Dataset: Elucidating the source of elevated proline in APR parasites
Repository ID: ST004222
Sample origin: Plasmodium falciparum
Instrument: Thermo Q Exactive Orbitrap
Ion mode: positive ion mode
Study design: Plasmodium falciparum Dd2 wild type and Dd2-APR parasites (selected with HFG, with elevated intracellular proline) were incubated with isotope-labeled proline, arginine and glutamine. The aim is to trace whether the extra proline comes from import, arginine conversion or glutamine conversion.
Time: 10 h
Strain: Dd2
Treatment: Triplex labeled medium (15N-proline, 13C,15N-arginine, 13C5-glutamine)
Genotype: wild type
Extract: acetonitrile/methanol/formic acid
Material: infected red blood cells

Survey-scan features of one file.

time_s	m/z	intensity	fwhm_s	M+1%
339	583.325	2.4e5	5	43
339	760.514	1.7e5	6	-
339	388.255	6.6e5	7	19
339	347.314	4.9e5	6	12
339	616.231	3.1e5	14	41
339	214.173	2.5e5	1	-
339	416.374	1.9e5	6	41
340	286.311	5.5e5	6	-
340	402.359	3.5e5	10	-
340	214.101	2.2e5	7	-
340	669.181	1.8e5	5	-
340	124.087	1.4e6	1	-
340	89.507	2.4e5	1	-
340	111.020	2.1e5	5	-
340	287.889	3.8e5	2	-
340	328.916	3.2e5	3	-
340	305.900	3.0e5	4	-
340	616.125	2.3e5	2	-
340	131.975	1.9e5	2	-
341	358.369	9.3e5	6	-
341	368.426	5.4e5	11	26
341	281.296	4.2e5	5	19
341	326.379	3.0e5	4	-
341	735.151	2.2e5	9	-
342	284.295	4.0e5	7	-
342	359.372	2.4e5	5	-
342	677.137	2.2e5	9	-
342	330.337	3.2e5	7	29
342	376.358	2.9e5	9	-
343	112.051	1.0e6	1	-
343	734.148	5.3e5	9	-
343	272.295	3.8e5	6	22
344	214.101	2.2e5	5	-
344	282.280	1.8e5	6	27
345	316.322	2.1e5	7	25
345	214.122	1.7e5	3	-
345	244.264	1.2e6	6	-
345	312.363	9.8e5	5	21
345	200.238	7.3e5	5	16
345	318.280	5.6e5	5	24
